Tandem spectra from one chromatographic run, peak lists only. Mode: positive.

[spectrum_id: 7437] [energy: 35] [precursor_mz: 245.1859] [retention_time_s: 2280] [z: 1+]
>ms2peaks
85.9311;999
131.9622;249
199.1362;551
216.8328;20
227.0918;482

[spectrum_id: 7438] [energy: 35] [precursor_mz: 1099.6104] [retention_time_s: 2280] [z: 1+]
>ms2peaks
515.4615;85
741.6037;26
794.5457;53
795.4561;23
970.7761;140
1063.8219;26
1064.7231;44
1081.6639;999
1082.7393;166

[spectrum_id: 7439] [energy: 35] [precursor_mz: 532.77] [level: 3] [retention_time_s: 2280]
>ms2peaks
175.3266;34
247.3047;50
253.2664;25
288.2206;227
292.4021;22
296.5226;69
298.2305;28
353.8851;111
362.4954;49
370.8443;119
383.5602;51
391.6143;46
401.4740;219
402.5844;84
409.8591;49
411.1620;28
419.4592;272
427.8193;999
428.6498;72
438.2426;129
439.2570;51
498.5140;203
509.8069;46
511.1398;65
515.1877;385
516.0051;76
523.6841;391
524.4122;590

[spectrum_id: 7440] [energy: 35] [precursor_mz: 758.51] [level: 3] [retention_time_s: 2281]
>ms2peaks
227.1828;48
271.1289;24
322.5519;40
341.4212;56
358.1806;29
368.4399;41
401.3241;48
421.6157;26
426.2648;68
454.2012;117
471.2405;91
472.2629;51
480.7220;45
498.4892;36
515.5123;557
516.4802;48
539.3884;42
549.1644;41
550.3104;51
567.4711;27
627.4869;31
644.4882;78
707.4221;22
723.6280;156
724.4859;64
740.5385;156
741.4220;999
742.5233;166

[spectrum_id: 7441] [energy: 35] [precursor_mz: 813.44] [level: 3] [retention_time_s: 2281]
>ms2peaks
453.7018;101
455.0062;94
457.3721;62
472.1124;75
541.3344;50
552.3062;70
567.3222;127
568.3572;148
570.3720;140
571.2959;77
585.1030;211
663.2862;60
664.5013;171
665.2209;125
666.6298;86
681.3270;106
682.4307;217
683.4911;79
697.1184;55
698.0021;64
699.2642;55
732.1353;58
768.2744;63
777.5752;169
778.3682;273
794.5044;96
795.3333;467
796.3950;999

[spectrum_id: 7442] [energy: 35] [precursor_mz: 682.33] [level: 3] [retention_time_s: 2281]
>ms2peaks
211.1421;29
246.3066;26
324.2018;40
325.8366;22
341.1466;129
357.0246;62
359.1482;140
409.4169;22
436.1962;85
438.1108;126
453.4900;105
455.2859;221
471.2127;25
472.2393;258
536.4503;23
549.3063;122
550.1996;42
552.4048;41
567.3291;629
568.3232;125
569.1930;74
585.3113;28
608.9993;21
637.2922;230
647.2825;198
664.2369;305
665.2747;999

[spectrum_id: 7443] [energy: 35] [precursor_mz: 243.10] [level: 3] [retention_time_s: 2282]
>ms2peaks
85.9448;21
131.9789;75
197.0001;999
215.1013;171
224.9638;706
226.0222;23

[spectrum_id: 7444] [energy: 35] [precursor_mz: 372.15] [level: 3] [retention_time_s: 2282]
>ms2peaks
215.1589;148
243.1366;999
259.0593;61
326.1600;73
344.1087;70
354.1249;156
355.2244;20

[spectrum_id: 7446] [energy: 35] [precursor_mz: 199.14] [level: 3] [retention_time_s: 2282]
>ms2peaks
85.9389;999
170.9415;64

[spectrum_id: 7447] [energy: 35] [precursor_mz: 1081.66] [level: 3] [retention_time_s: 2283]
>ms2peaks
339.9822;94
357.1503;56
425.2614;49
453.4805;49
471.2420;49
498.3568;201
515.4956;379
521.2883;39
549.5038;66
550.2336;67
567.2108;350
584.4507;41
644.4683;61
646.4622;72
681.3867;109
697.3779;48
741.3234;65
758.8021;44
776.5392;45
777.5144;40
794.5497;945
862.4861;53
890.5548;153
1037.9875;42
1046.7996;69
1047.7888;47
1063.7490;479
1064.7152;999

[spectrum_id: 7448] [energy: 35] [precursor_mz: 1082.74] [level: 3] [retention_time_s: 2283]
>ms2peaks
330.0973;43
401.4630;33
427.3100;34
453.6837;57
471.4720;59
498.3553;35
516.4867;100
522.3411;36
637.8842;57
663.6097;73
664.2670;42
681.2418;30
693.5828;41
707.6793;31
724.4852;85
741.5064;44
750.3530;47
777.6034;114
855.6814;30
941.5637;84
953.6910;431
969.5776;58
1031.3843;68
1047.0586;51
1047.6592;28
1064.6311;999
1065.6138;489
1066.3115;34

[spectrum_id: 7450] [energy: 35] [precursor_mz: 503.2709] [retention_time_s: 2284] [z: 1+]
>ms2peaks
197.0808;98
198.0832;60
224.9833;65
226.0309;25
243.1463;999
244.1712;423
261.0931;759
262.1722;329
372.1344;656
373.1585;634
390.1351;36
391.1458;26
457.2536;34
458.2358;36
485.2392;329
486.2277;472

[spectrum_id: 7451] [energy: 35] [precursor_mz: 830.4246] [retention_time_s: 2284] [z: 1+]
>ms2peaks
456.2713;73
471.4252;87
472.2499;128
489.2550;173
567.3318;551
568.3484;285
584.5458;80
585.3291;526
586.3511;124
602.3605;477
603.3895;82
664.2509;98
665.2405;190
666.2772;73
681.4249;247
682.3264;606
683.3235;269
699.3347;426
700.2889;138
778.4367;116
779.2806;82
794.5938;391
795.4272;588
796.3713;763
797.4874;146
812.3234;492
813.3666;999
814.4930;329

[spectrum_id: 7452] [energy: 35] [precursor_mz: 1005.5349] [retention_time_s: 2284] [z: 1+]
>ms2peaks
269.3135;159
341.4060;63
401.1862;67
428.3526;58
471.4753;226
503.2722;999
514.9259;138
549.4556;148
550.1212;115
557.0696;279
582.1752;67
684.2891;152
717.6948;165
745.8317;149
761.5081;294
796.1958;180
797.2853;161
831.3922;76
876.4780;41
911.5833;133
985.8502;50
987.7020;213

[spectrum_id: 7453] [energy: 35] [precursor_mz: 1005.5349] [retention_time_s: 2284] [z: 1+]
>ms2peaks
358.0270;66
374.1371;33
390.1525;54
485.0917;50
499.4198;34
503.1620;999
504.3123;458
517.9856;35
527.2475;59
691.4265;299
699.6409;49
714.6638;37
746.9514;60
769.4885;37
778.1122;246
794.6962;32
828.3267;40
831.4493;79
836.0453;107
864.7753;58
874.0197;71
882.5352;62
891.5129;95
924.4866;45
967.5449;56
970.5652;42
973.9563;76
988.6028;170

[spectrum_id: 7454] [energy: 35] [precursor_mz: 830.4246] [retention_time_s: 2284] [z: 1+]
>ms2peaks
472.1718;97
490.3259;116
567.3826;203
568.3538;458
569.3053;242
585.4052;268
586.3177;379
587.3411;85
602.4531;204
603.3796;280
665.3707;111
666.2964;122
682.2959;301
683.2985;550
684.2864;251
699.4523;100
700.3759;358
701.3571;145
778.6124;103
779.4182;114
786.4104;81
795.4662;244
796.3768;759
797.3663;822
798.4526;171
813.4531;604
814.4145;999
815.4074;290

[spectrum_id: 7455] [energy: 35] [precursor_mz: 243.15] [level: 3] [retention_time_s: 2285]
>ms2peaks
85.9456;33
131.9906;98
197.1064;999
215.1486;206
224.9944;662

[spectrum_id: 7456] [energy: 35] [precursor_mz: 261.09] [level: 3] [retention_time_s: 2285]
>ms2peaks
243.1722;999

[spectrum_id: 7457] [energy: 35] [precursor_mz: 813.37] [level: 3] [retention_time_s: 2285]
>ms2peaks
340.2239;47
357.4768;67
454.3442;51
471.3054;67
540.1781;61
550.1789;47
567.2123;328
568.3102;188
570.6991;75
571.5345;60
585.2055;349
586.4427;144
601.2451;106
647.2646;62
651.3661;48
665.1491;293
672.2410;53
681.1513;226
682.2607;347
683.6559;102
696.3630;51
700.4499;79
768.8009;70
777.6129;97
778.4463;409
794.4189;292
795.3234;999
796.4574;993

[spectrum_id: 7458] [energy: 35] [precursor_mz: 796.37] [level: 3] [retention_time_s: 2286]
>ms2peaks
342.0414;147
454.2812;102
455.2969;160
456.5342;81
518.2121;54
532.2380;108
552.1746;157
554.3278;90
566.1739;63
567.2458;380
568.2684;409
637.6014;88
647.1978;121
665.2145;510
666.0327;164
667.2509;64
679.2650;63
682.8466;257
683.4930;425
697.2972;197
709.3193;64
749.9394;88
751.2753;184
760.4092;95
765.9915;72
777.2767;98
778.4351;999
779.5019;338

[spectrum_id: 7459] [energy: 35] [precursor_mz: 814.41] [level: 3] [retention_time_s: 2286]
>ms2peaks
453.9796;83
455.3718;92
457.2922;93
472.2703;96
473.3480;70
553.2166;60
567.3864;55
568.2757;151
569.3228;134
572.5018;50
585.2910;147
586.3070;138
638.4523;82
662.3528;53
665.4269;155
666.3789;235
682.2734;276
683.2971;275
684.4113;157
701.4688;50
739.6481;49
769.3600;85
778.7354;109
779.3738;252
780.2697;69
795.4684;336
796.4597;946
797.5065;999

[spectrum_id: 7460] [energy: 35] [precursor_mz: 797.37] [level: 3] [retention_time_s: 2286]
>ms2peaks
341.0261;137
423.2019;76
439.2842;91
452.3260;77
509.1338;93
555.1924;109
567.3242;159
568.3249;271
569.2745;272
586.2667;151
620.2574;74
637.5154;128
638.4376;112
648.4166;212
665.3862;367
666.3465;528
683.1688;345
684.3867;488
698.2125;78
710.4821;108
751.0930;187
752.3525;114
761.2487;112
768.6385;79
769.4825;129
778.6208;360
779.3382;999
780.4250;376

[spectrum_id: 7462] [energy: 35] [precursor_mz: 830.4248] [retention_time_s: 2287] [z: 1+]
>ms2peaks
358.1691;78
438.1743;60
456.2878;71
471.2624;75
472.3265;163
489.2482;167
567.3120;487
568.2543;305
585.2594;646
586.4283;167
602.3550;400
603.4362;121
664.5630;134
665.3630;108
681.5745;212
682.3356;524
683.2986;219
699.4000;360
700.4334;165
777.5532;75
778.3470;122
794.6047;377
795.4288;627
796.3406;734
797.4260;193
812.3986;458
813.3885;999
814.4570;289

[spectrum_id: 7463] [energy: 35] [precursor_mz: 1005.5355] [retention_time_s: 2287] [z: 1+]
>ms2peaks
372.2090;28
485.3763;35
503.2630;999
648.4568;32
656.1561;25
704.8085;21
830.6139;28
831.6677;57
885.1677;31
929.9762;38
970.3712;54
986.5801;22

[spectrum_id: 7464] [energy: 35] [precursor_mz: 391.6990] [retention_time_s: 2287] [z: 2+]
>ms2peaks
181.1860;35
182.0924;33
201.1654;21
229.0770;58
277.7382;163
326.1991;503
326.8656;81
367.7639;58
368.4697;26
376.3336;69
383.1707;149
383.8606;21
407.3027;114
554.3701;378
555.4432;70
601.3452;100
619.4738;23
651.3989;999
652.4114;192

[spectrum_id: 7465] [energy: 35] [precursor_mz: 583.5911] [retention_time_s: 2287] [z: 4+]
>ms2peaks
405.9778;969
499.0298;200
508.1755;147
533.5510;301
550.4560;185
555.7971;87
596.3921;212
597.2114;160
660.8430;293
667.6966;813
668.4175;999
704.7880;80
710.8306;483
713.5077;252
727.5594;88
739.2621;307
740.2630;86
761.7572;771
762.6558;198
810.5135;886
811.5419;365
1949.3440;81
1951.0333;540
1979.6417;162
1986.1399;385
1991.2931;176
1997.4130;104
1998.7909;94

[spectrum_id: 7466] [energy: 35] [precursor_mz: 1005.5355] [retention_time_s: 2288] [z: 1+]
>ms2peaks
374.3306;98
444.3646;124
503.3654;191
586.3680;215
654.8249;115
656.8070;110
673.4957;166
687.0281;158
691.4030;999
692.5283;105
699.1523;100
769.3865;271
777.9877;171
778.6313;114
810.4066;103
827.5527;146
828.5756;354
832.4023;167
882.5702;426
883.3502;294
924.1852;441
925.0135;114
934.1177;171
942.1671;160
966.2222;143
970.3116;140
988.5020;316
989.4502;366

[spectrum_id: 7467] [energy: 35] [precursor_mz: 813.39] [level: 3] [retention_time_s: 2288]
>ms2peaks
339.8519;46
455.2849;75
456.5498;66
457.5006;113
471.4789;55
472.1832;50
524.0192;71
552.0611;42
567.3431;260
568.4211;168
569.4971;56
570.3398;96
571.3721;118
583.2863;45
585.3835;303
663.4168;69
665.1758;255
681.1511;88
682.3350;333
683.4734;125
698.3621;98
699.7603;50
751.3236;45
777.3624;46
778.3823;186
794.6100;317
795.4351;999
796.5074;899

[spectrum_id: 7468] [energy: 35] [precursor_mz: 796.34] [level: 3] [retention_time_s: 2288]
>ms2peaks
358.4375;94
410.0636;106
455.2307;116
550.5101;178
552.0805;83
554.3636;317
567.2996;172
568.5333;183
584.0300;75
585.2916;82
620.3489;166
647.2427;118
664.5080;140
665.2379;330
666.0538;89
679.3762;67
682.3755;466
683.3297;434
697.4277;67
733.3638;112
750.2361;110
751.2083;101
760.5455;139
767.4100;90
768.4107;177
777.8261;493
778.4656;999
779.4269;393

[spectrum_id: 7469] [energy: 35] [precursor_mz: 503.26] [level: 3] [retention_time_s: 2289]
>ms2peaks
243.1334;717
261.1940;999
372.0987;747
446.8723;134
485.4389;593

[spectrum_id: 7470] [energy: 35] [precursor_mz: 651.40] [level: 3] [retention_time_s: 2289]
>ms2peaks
226.2368;204
244.7540;29
371.1968;21
372.4801;25
407.2523;999
452.4285;25
470.3103;111
633.4668;68

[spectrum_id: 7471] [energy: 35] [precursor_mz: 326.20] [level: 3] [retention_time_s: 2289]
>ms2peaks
129.3386;49
136.0480;44
165.1602;45
182.0450;212
217.0531;608
226.2892;204
226.9529;32
235.7163;45
245.0779;999
295.1282;85
303.1614;47
308.6224;124
317.7753;354
318.4183;73

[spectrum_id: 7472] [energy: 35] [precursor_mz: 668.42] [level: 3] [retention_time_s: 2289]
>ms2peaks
284.0890;155
326.2808;48
395.1753;44
398.8618;41
405.9775;180
406.8257;38
442.3297;37
455.6898;93
462.5089;91
525.2000;118
531.1332;119
540.1268;69
568.5142;42
580.4205;76
581.5871;112
582.7081;89
587.8576;96
588.6936;68
596.6340;999
597.5287;99
623.5941;42
624.6069;85
636.0120;81
639.6070;57
640.6097;89
645.1908;37
649.5883;217
650.6814;141

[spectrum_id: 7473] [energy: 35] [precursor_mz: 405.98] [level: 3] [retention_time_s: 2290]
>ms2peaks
233.1365;800
234.3424;55
239.0930;30
256.1618;253
260.9977;999
271.2306;74
326.6717;257
340.5074;306
349.3229;293
349.9815;210
357.8340;105
360.1325;545
383.3271;282
397.3339;66

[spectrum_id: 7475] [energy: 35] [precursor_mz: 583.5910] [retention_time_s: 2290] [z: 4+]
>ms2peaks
405.9814;941
464.2874;84
499.0714;314
508.8465;92
531.2094;89
533.5052;292
540.4774;85
550.4836;148
555.7827;107
596.6048;197
660.6686;212
661.7404;79
667.7011;727
668.4538;999
705.2311;125
710.8257;463
713.5557;160
727.4117;92
739.2807;285
761.7701;715
762.6282;194
778.4637;79
810.5562;796
811.5356;388
1977.5695;102
1979.3405;280
1990.6603;150
1999.4979;176

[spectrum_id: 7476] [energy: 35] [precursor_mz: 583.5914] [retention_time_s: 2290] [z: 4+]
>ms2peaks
405.7999;362
406.4166;156
499.0302;144
508.1714;77
533.4304;335
550.4660;105
555.6185;65
596.5507;71
660.7774;155
667.3937;147
668.2665;999
705.6210;64
710.7061;206
711.5062;109
713.5172;105
727.3069;92
738.9352;66
739.5981;84
761.4628;240
762.2020;293
810.5671;486
811.5706;196
812.6811;66
1933.0154;117
1959.1995;59
1977.6057;63
1981.5725;78
1986.8593;96

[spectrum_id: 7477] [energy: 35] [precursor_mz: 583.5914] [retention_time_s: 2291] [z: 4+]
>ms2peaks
350.2581;59
405.9784;410
428.5988;47
462.4413;49
493.2631;46
498.9040;149
508.3210;110
533.3890;170
550.4183;76
566.1045;41
596.6713;156
655.5306;80
660.7278;155
668.0085;999
704.8129;38
710.8555;243
713.5184;90
727.4307;76
739.4337;141
761.7016;398
762.6285;71
810.5828;519
811.5382;159
859.7341;48
1970.6262;50
1982.6829;188
1985.1464;40
1996.6292;122

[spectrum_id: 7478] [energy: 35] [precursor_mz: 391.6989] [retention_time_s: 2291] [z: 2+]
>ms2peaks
181.0577;44
182.1058;39
229.0108;67
277.7527;142
310.3358;30
326.2373;430
326.8719;64
367.7761;78
373.4433;23
376.2342;65
383.2154;135
383.8647;21
407.2996;101
554.3478;353
555.5236;41
601.4127;89
619.3975;20
651.4036;999
652.4578;208

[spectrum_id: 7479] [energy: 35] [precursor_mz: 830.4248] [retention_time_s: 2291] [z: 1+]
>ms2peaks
438.2641;63
456.2813;67
471.3387;104
472.3018;105
489.2150;224
567.3688;578
568.3182;237
584.5728;109
585.3427;608
586.3452;173
602.3242;474
603.3026;109
664.3303;95
665.2972;226
681.3935;260
682.3199;603
683.2619;291
699.3972;453
700.3470;208
778.3777;179
785.3530;69
794.6137;431
795.5163;722
796.4518;699
797.4830;213
812.3994;547
813.3986;999
814.4449;365

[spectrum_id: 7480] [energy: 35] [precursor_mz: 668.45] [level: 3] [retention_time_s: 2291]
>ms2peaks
226.2980;21
256.9957;25
280.0311;29
284.2370;68
323.2236;21
349.3306;29
360.3151;22
406.0079;92
429.3897;27
442.1157;85
462.4651;83
491.9720;24
525.2786;142
536.5904;21
540.2526;116
550.3489;39
554.4229;22
555.6776;21
567.3226;31
570.6398;39
581.3444;35
588.5190;21
596.5069;999
597.5300;134
599.5737;47
649.4501;109
650.9239;55
656.1459;40

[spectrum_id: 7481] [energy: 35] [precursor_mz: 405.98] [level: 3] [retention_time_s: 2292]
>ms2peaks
233.1304;999
234.5242;36
261.1342;821
340.2547;213
360.1892;39
361.3463;44
383.1127;328
397.3707;72

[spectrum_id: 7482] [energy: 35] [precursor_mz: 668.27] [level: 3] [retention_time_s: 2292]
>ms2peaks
226.0460;78
284.0901;164
369.2715;54
397.2411;92
405.9026;137
406.9656;82
438.5379;56
442.4309;84
507.2408;57
525.2646;96
531.0038;132
536.4650;53
539.9425;125
547.1934;57
570.3516;104
573.7701;82
580.4465;100
582.5336;54
587.4860;66
588.4945;70
596.4875;999
597.1816;420
598.5720;128
606.5121;63
623.5985;68
635.6482;51
649.5316;461
650.6649;89

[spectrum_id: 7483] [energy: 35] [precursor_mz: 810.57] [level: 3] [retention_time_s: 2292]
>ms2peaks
256.3789;47
260.9915;235
275.3323;47
295.0057;71
360.0261;85
377.5207;68
434.4130;56
451.4156;101
488.5796;59
499.3629;224
506.0633;62
516.4500;999
517.4828;153
534.6073;100
633.8232;60
651.3908;172
662.3979;294
663.4068;132
677.9634;99
679.4595;241
680.6822;134
697.5866;679
698.5554;168
713.3476;60
751.8691;67
775.8496;142
792.6241;337
793.6235;171

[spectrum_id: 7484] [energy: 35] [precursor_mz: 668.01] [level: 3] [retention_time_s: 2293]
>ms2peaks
213.1015;47
284.2137;90
397.1588;76
406.1926;108
442.3776;52
455.4785;57
462.2727;68
525.6551;187
531.2543;79
536.8337;77
539.9112;205
554.4015;64
562.5579;44
568.5707;45
569.5720;33
570.7042;242
571.4998;35
580.8060;42
592.2643;55
596.6411;999
597.6050;74
598.6173;60
623.3862;89
627.2763;147
635.7822;77
639.7007;102
649.6840;266
650.8006;74

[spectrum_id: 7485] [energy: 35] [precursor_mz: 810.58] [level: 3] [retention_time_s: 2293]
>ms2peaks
233.2611;79
261.2817;65
347.4746;65
360.0953;236
391.4517;67
434.7210;92
455.5729;86
473.6069;64
474.4957;90
495.0262;113
499.4211;318
516.3028;915
517.4632;188
533.5687;64
563.4742;58
630.6612;61
637.5598;55
651.4506;287
662.6141;265
663.6381;79
679.4229;349
680.6472;98
697.4040;999
698.4892;117
751.5484;57
792.6518;248
793.5494;539
794.8026;92

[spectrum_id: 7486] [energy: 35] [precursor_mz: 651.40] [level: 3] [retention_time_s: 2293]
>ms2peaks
226.1945;191
245.1859;22
310.2557;54
342.1888;27
389.3322;39
407.3370;999
470.2729;72
554.2563;32
615.4634;21
633.3318;24

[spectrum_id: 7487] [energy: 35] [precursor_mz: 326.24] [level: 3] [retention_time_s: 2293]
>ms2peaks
129.2690;35
135.6386;25
165.0963;50
182.1410;73
217.0855;546
226.1033;149
227.0081;31
235.6983;35
242.8813;26
245.0925;999
245.9737;54
308.5366;38
317.9476;319

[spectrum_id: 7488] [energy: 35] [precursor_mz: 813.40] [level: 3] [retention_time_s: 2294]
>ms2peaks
237.1122;42
283.1509;41
341.0707;57
342.2260;53
427.3485;53
439.3940;84
455.3053;94
456.3017;42
471.4739;116
552.1703;133
567.4203;179
568.2160;123
570.3113;82
584.3043;42
585.4163;146
636.2063;55
663.3947;50
664.3768;212
665.1152;143
681.3530;169
682.3413;540
683.4697;132
699.4958;80
768.3039;119
778.1982;417
794.6276;518
795.4799;730
796.5003;999

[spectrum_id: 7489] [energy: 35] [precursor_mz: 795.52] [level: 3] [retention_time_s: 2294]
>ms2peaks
436.2031;34
438.9539;47
454.2830;47
471.9848;106
535.2046;114
550.0473;27
567.3755;251
568.4361;138
584.3962;56
585.3950;89
591.5612;56
620.2733;26
647.1767;69
663.7527;148
664.5583;122
665.3094;154
680.7670;47
681.6673;131
682.3973;747
696.5414;42
715.5200;30
716.5872;33
732.1866;36
742.2872;43
759.4233;63
767.4335;26
777.4301;248
778.4787;999

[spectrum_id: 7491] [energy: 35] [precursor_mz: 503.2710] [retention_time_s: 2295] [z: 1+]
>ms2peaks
197.0258;98
215.2123;30
224.9918;47
243.0735;999
261.0623;827
354.2570;27
372.1587;978
390.2411;55
400.2979;27
457.1733;67
485.2245;523

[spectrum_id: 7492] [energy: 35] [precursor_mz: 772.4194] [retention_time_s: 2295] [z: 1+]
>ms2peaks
371.2008;102
372.1877;115
384.3032;102
389.2153;97
467.2495;127
471.2321;106
478.3638;268
485.2269;94
494.5757;137
495.3542;494
503.2533;236
510.1316;180
512.3344;423
528.3314;120
579.2905;109
589.3316;168
596.3254;150
606.4398;295
607.2948;780
613.3871;177
623.5373;561
624.3276;994
641.4008;929
659.3362;117
736.5534;114
737.3834;225
754.4763;492
755.4973;999

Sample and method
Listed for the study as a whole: food metagenome, blank sample
MS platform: LTQ-FT (Thermo Fisher Scientific)
Sample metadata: food: Cheeses (processed); organism: food metagenome
Dataset: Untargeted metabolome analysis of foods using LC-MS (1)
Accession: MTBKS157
